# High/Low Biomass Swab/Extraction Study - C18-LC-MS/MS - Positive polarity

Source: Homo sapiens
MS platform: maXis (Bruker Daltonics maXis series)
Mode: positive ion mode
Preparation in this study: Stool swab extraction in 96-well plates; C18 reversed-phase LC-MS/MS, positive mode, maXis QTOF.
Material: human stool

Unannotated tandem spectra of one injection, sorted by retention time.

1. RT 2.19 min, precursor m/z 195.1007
89.0582 39
97.0013 67
105.0654 39
110.0113 68
117.0909 36
124.9684 50
125.0996 34
131.9740 40
133.0926 45
153.9492 44
160.0247 27
166.9774 63
170.9677 44
171.9570 19
181.9612 57
183.1002 56
184.7963 5
185.0288 44
185.0558 70
188.9901 41
195.1023 100

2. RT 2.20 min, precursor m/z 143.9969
84.9585 100
85.0662 71
97.0639 54
104.0082 45
115.0815 49
116.1161 19
117.9745 49
121.9666 62
122.0232 57
125.0995 41
125.9616 46
125.9830 68
128.0678 64
144.0001 54

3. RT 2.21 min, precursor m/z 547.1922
163.0697 10
167.1058 14
183.9862 12
215.0625 13
233.0755 12
234.0758 12
235.0472 12
244.1313 13
267.1922 13
280.0569 11
293.0302 14
304.9415 10
317.0229 12
327.0591 11
336.9998 14
337.1041 100
338.1073 28
340.0689 10
341.2431 10
341.7244 10
359.2505 16
372.2770 13
374.0667 15
375.0479 10
407.0565 10
421.1231 11
436.8155 13
444.9685 10
457.4776 10
489.3110 12
490.2922 12
505.9824 10
526.9906 15
527.2292 10
529.0523 10
529.9536 11

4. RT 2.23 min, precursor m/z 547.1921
149.0599 10
172.0925 12
173.0903 11
195.0621 14
207.0591 10
219.1403 9
233.0781 25
235.1387 11
238.9528 12
261.1078 15
284.1242 13
286.0175 15
295.0861 11
295.1920 14
316.9275 13
331.2289 10
336.7919 13
337.1053 100
338.1057 22
338.1469 14
339.1055 13
340.1204 11
343.2036 14
350.1594 14
364.7053 12
365.1686 11
373.1369 11
380.0974 11
381.0515 14
389.2021 10
436.1677 13
462.1290 11
465.4816 15
488.1596 10
508.5978 17
528.0013 11

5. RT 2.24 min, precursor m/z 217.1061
78.9492 20
95.0452 17
99.0484 9
105.0331 40
105.0919 10
130.9641 15
137.0606 16
139.0767 17
155.0118 17
158.0815 19
158.9225 22
158.9776 4
161.0018 23
162.0051 11
162.0254 18
165.9923 11
175.0051 17
179.0038 18
181.0906 16
183.0980 19
194.9400 38
195.0475 42
195.0788 4
197.0151 24
200.0699 13
204.0507 24
211.0610 17
212.9568 18
217.1037 100

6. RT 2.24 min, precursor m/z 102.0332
79.0172 34
84.9590 6
88.0234 100
88.9100 3
89.0282 7
97.0295 16
100.0333 5

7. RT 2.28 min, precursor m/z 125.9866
84.0187 38
84.9600 100
99.8812 19
100.0124 22
102.9889 41
106.9898 45
110.9768 33
115.0261 52
115.0453 50
125.9839 25

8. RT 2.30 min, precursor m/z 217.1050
105.0363 27
106.0356 7
106.0848 6
107.1091 17
111.0794 17
131.9762 18
141.0508 11
141.0886 15
142.1581 10
151.0325 11
159.0578 13
159.9291 16
160.9945 6
161.0121 6
163.0062 13
172.9909 10
178.9964 13
179.8566 17
181.1415 16
182.9952 10
183.0382 10
183.0974 16
183.1189 18
186.1338 17
190.1096 11
194.0194 11
194.9361 18
195.0488 29
197.0093 14
199.0924 14
200.0811 19
200.9989 5
204.0597 16
214.0665 17
215.0186 10
217.1066 100

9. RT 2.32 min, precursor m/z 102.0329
79.0170 100
88.0240 96
88.0703 7
91.9616 5
93.0132 17
97.0272 39
100.0330 33
102.0327 12

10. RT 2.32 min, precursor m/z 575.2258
137.0606 24
143.1127 18
144.0656 19
185.0937 21
209.0810 27
224.0235 18
225.0483 21
232.0514 26
233.0793 20
236.9991 29
247.0228 23
255.0553 17
261.1080 49
262.1187 26
275.9730 19
277.0607 21
330.0504 28
335.9787 24
337.1041 100
338.1078 21
342.1437 17
348.1050 19
365.1397 67
366.1448 32
367.1458 29
367.2460 21
417.5081 24
434.0700 19
449.1599 18
508.5978 23
511.1703 23
527.1610 20
533.3370 18
535.1154 19
535.5800 19
553.2819 28

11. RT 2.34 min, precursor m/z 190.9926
84.9580 12
87.0421 13
98.9528 13
103.0494 14
104.9105 13
105.9619 11
107.9585 13
121.9715 16
122.9826 6
123.0466 9
125.9839 15
126.9543 9
130.0837 39
131.0914 11
139.9855 11
143.9939 10
147.9792 20
148.1001 27
149.0574 13
149.9659 55
153.9541 14
155.1058 14
159.0101 16
162.0911 11
163.0189 13
166.9798 15
167.0672 14
167.9771 100
168.0271 10
168.9796 11
173.0144 14
173.1504 15
174.0856 15
184.0105 8
190.9933 9

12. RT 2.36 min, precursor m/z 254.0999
87.0285 27
87.0414 30
100.0482 22
125.0595 20
131.0709 21
133.0839 19
135.1123 16
141.0909 21
151.0887 11
153.1239 20
167.0661 26
172.0938 61
173.1033 22
174.1040 14
185.1531 17
193.1231 27
194.0804 26
195.1009 26
203.0760 17
204.0518 12
207.0762 10
211.0576 23
212.0119 22
212.0582 18
220.0300 21
224.0680 16
229.9602 17
232.0816 22
234.9618 26
236.0480 18
237.0816 13
238.2279 20
239.1371 21
239.1616 14
251.0669 15
254.0977 100

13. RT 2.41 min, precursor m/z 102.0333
79.0174 51
79.9611 7
80.0234 6
84.9617 16
88.0232 100
90.0176 9
90.9974 14
91.0297 15
97.0279 29
98.0300 17
100.0339 28

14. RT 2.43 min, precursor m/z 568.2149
125.0728 7
171.8083 6
172.0964 14
173.1059 7
247.0852 8
250.0379 9
251.1311 12
252.1329 8
254.0973 18
272.8999 7
284.1677 6
294.0350 9
296.7481 9
303.1077 7
317.0831 7
331.2107 6
336.9924 10
337.1043 100
337.1494 6
338.1067 39
339.1109 6
356.2872 8
365.1345 11
366.1374 7
368.4012 6
373.8822 7
399.0059 6
399.0933 7
400.1227 8
407.0685 7
447.0133 8
458.1497 6
467.7963 8
471.9595 7
475.0311 6
511.0531 7

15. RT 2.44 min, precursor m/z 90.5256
78.0034 13
79.0178 11
79.0358 13
87.0025 10
88.0227 100
89.0225 12

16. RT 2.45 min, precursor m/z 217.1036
97.0658 16
99.0484 23
105.0325 29
119.0502 25
121.0675 24
135.1146 18
139.0766 22
140.0443 28
143.9987 22
155.1033 8
158.0489 27
160.9911 24
165.0074 16
178.9990 45
181.0504 18
181.9799 10
186.0361 19
187.0788 30
188.0455 19
189.0392 17
194.9435 30
195.0498 41
197.0078 15
198.0165 23
199.0979 3
199.1176 19
200.0697 20
201.1285 23
207.0705 32
212.9509 16
217.1033 100

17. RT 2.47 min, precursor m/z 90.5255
79.0165 54
82.0224 22
85.0240 12
87.0025 22
88.0233 100
88.0497 3

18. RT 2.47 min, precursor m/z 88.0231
77.5142 100

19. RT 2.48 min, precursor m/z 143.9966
84.9592 100
88.0777 12
91.0316 36
97.0996 23
98.0615 22
98.9574 19
98.9911 16
100.9651 18
100.9971 23
104.0114 24
105.0368 30
109.0645 23
121.8564 11
121.9705 19
122.0188 22
125.0604 26
125.1018 10
125.9877 25
126.9902 4
127.0395 21
127.0865 18
133.0519 24
143.9940 16

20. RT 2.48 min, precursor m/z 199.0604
90.9747 51
96.0889 43
99.0425 19
105.0328 50
107.0515 29
115.9598 60
116.1119 52
116.9722 50
121.0282 45
123.0422 27
139.0368 50
140.0499 48
140.9611 57
144.1014 33
155.0167 34
155.0674 100
158.9701 36
159.9666 59
173.0824 39
174.9656 71
175.9875 64
176.9673 28
177.9552 31
179.0337 45
181.0888 57
182.0524 42
182.0873 38
183.1351 52
185.0196 52
194.8150 35
196.0658 54
199.0572 54

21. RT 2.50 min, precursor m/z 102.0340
74.9401 5
79.0177 64
84.9631 10
88.0223 100
89.0245 13
91.9140 11
92.1104 6
97.0269 64
100.0295 11

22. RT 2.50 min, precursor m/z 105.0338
88.6235 3
90.0215 37
92.5173 8
93.3760 29
95.0530 36
102.5154 35
105.0311 100

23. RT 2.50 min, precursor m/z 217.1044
105.0320 36
107.0865 19
125.9896 21
133.9686 23
136.0802 25
140.0727 23
143.9989 14
145.1751 10
149.0527 20
158.0841 18
168.0608 5
170.9886 16
172.0953 7
173.1035 16
176.0087 21
176.9318 30
179.0046 13
180.1022 16
181.0854 25
183.0976 11
183.1568 19
184.1186 25
184.9370 16
193.9393 17
195.0475 66
195.1345 20
197.0124 42
199.0140 19
199.0785 16
199.0982 15
200.0756 24
203.0592 13
204.0549 14
215.0277 18
217.1043 100

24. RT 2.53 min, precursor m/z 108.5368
77.9982 88
86.0225 97
89.0432 8
90.9046 78
96.0072 100
97.9888 83
99.0188 93

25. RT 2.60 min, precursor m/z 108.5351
88.0236 100
89.0132 97
95.1053 35
96.0071 60
97.9887 72
98.0143 35

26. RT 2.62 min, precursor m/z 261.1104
98.9783 15
109.1060 9
123.0885 15
145.0050 20
147.0809 10
153.0919 10
158.9984 8
161.1332 11
162.0105 15
163.0697 13
167.0673 14
172.0988 16
173.1034 8
178.9991 8
182.0497 11
183.0678 13
191.0655 17
199.1008 8
203.0279 13
203.0987 9
207.0391 10
218.1320 11
220.0478 8
233.0746 14
235.0412 13
237.9611 8
238.0654 16
240.1559 15
242.0731 17
242.1999 15
243.1508 11
246.1143 15
251.0840 65
257.0500 10
261.1140 100

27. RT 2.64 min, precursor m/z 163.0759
93.0362 18
98.9891 38
99.9846 19
105.0319 95
105.0857 9
106.0356 27
120.1505 29
121.9705 24
122.0232 21
122.9694 26
125.0551 47
125.9886 39
131.0437 28
133.0679 11
139.9834 100
140.8360 11
140.9847 22
143.9940 22
144.9667 30
145.1055 20
149.9691 27
151.0301 35
152.0629 14
159.9895 35
160.0750 31
163.0729 51

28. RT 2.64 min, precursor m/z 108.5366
86.0058 100
86.0224 56
88.9794 66
94.0207 25
104.9981 24

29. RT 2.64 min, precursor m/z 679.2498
167.0775 7
175.8319 5
217.8355 6
223.0099 4
231.0349 5
256.8683 7
263.0551 5
327.9515 5
337.1053 55
337.1860 6
338.1024 7
338.1104 9
365.1372 100
366.1352 13
367.1391 9
367.2802 5
385.0984 5
388.0027 5
404.1456 7
425.0861 5
428.9727 5
445.1616 5
451.0875 5
473.8707 7
503.0664 7
523.0742 6
523.1833 5
528.3256 6
541.6660 6
542.4807 5
550.3255 5
553.9133 5
602.1624 5
606.0961 6
637.3752 5
645.1537 5

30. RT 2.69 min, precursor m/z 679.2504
243.1290 6
249.0485 9
283.0527 6
308.8738 6
313.2042 6
335.1736 7
337.1055 77
338.1092 17
339.0211 8
350.0550 6
354.0465 6
362.0937 8
363.2296 7
365.1345 100
365.2151 9
366.0808 7
366.1363 34
366.6622 8
368.1264 6
397.1454 8
429.1002 6
434.0772 7
439.0830 7
441.0975 6
442.0459 6
488.5724 8
497.7426 7
509.2164 7
514.8715 7
517.2382 6
551.6740 6
573.1499 7
587.0894 8
599.1459 7
602.6549 8
655.7510 7

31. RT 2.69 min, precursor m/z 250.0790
84.9012 68
97.0286 37
105.0327 63
107.0537 40
107.8552 18
115.0388 39
133.0518 42
137.0582 57
137.9535 34
142.0419 61
143.0008 41
150.9860 42
154.1194 43
166.0947 47
169.9785 50
173.1582 55
180.0033 40
184.0563 57
185.8761 19
191.0180 42
192.9132 34
193.0402 8
193.0615 100
194.0747 58
218.0673 33
219.0195 42
220.0624 20
228.8159 33
232.0785 27
233.1155 43
234.0636 37
240.9545 28
241.0748 21
244.0940 28
247.0882 47
250.0816 85

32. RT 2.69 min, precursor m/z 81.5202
79.0181 100

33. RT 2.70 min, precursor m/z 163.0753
84.9619 39
105.0320 99
106.0335 24
106.0622 14
118.0869 40
121.1047 37
121.9749 32
125.9928 31
131.0505 41
138.9887 30
139.9842 70
143.0341 38
143.0531 10
143.9977 70
145.0073 20
150.0665 27
152.0580 33
157.0208 36
160.0699 39
161.0196 11
163.0775 100

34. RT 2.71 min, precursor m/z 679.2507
163.0747 5
164.0842 7
172.1394 6
195.0065 6
197.1279 8
228.0677 6
230.0808 9
244.1034 5
246.8821 7
257.0149 6
262.1078 5
276.0587 8
281.0993 8
297.1147 9
337.1068 51
338.1089 11
348.8100 6
356.9555 6
365.1359 100
365.2027 7
365.8488 7
366.1389 36
367.1392 6
390.3756 5
396.6900 5
397.0742 5
402.1336 6
417.1058 6
429.9944 6
433.0755 7
456.9505 6
463.6730 8
490.0501 6
525.2544 6
536.1321 6
538.0995 9

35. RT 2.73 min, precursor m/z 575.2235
105.1101 19
176.1192 22
210.1286 19
213.0524 15
239.1431 18
247.1257 17
260.1832 17
261.1099 54
261.1461 18
263.0968 27
263.1387 17
265.1486 18
273.0640 18
278.9599 17
280.9959 18
289.2137 15
323.0085 17
326.0458 17
337.1065 100
338.1127 41
365.1361 73
366.1413 34
398.2039 16
417.0894 17
419.1221 19
424.1189 15
430.0684 15
430.9842 15
443.0705 15
482.9852 19
497.1970 15
523.6560 18
524.0019 17
551.5338 21
563.5611 16
565.5121 15

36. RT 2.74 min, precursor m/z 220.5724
100.0243 3
105.0335 61
109.1018 30
115.9790 24
137.0931 21
160.9918 33
165.0636 25
167.1083 30
170.0640 42
178.9750 15
178.9990 29
183.1484 31
188.9681 19
191.0289 25
192.0938 44
196.0545 20
196.9492 39
197.0126 65
198.0137 28
201.9922 27
203.0929 3
209.0622 100
209.0952 27
215.0216 22

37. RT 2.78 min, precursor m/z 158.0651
83.0840 87
90.9386 24
93.0726 65
95.0850 53
97.9906 75
106.9949 64
111.0480 76
113.0978 79
114.0387 69
116.0022 71
123.0378 100
123.0774 52
126.0441 53
129.0936 79
131.9716 51
139.9620 51
141.0887 75
142.9842 64
144.9857 55
146.0578 67
158.0658 88

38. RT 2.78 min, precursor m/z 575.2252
132.1018 11
201.0045 12
233.0670 14
235.0014 13
235.0563 13
236.0480 13
243.0670 14
243.0979 12
253.9577 14
261.1145 20
265.1397 15
267.1579 12
301.1189 11
317.0937 15
328.1062 11
328.9206 11
334.0680 11
337.1044 100
337.1566 15
338.1077 35
339.1199 11
339.1822 12
365.0886 13
365.1340 69
366.1405 17
423.1165 12
429.0425 11
455.0526 11
466.0907 16
467.9726 11
470.5222 14
477.0308 12
531.3412 10
552.2906 11
563.7454 13
566.0466 14

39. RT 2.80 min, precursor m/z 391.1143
92.0588 58
97.0306 44
105.0328 44
127.0462 60
142.1036 51
169.0178 71
180.0167 60
181.0532 61
183.0087 54
183.0786 50
187.0028 46
187.0653 44
198.0278 60
205.0898 45
207.0248 44
214.1015 58
214.1306 59
217.0849 44
225.0573 50
235.0899 56
238.1359 47
244.0848 59
269.1360 44
273.0872 44
274.1791 51
310.1331 64
311.9987 44
332.2175 46
340.1643 48
368.1228 61
371.1191 51
372.2388 46
384.2094 71
389.1001 45
389.1786 51
391.1146 100

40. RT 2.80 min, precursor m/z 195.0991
89.0572 64
90.1101 76
97.9907 51
98.0675 56
109.9612 76
113.9369 30
125.0329 47
135.0176 69
136.1079 48
148.0445 45
152.9616 100
153.0428 15
153.9468 54
154.1195 49
156.0333 77
171.0430 30
173.0092 25
176.9832 21
177.0229 49
187.0490 29
195.1008 70
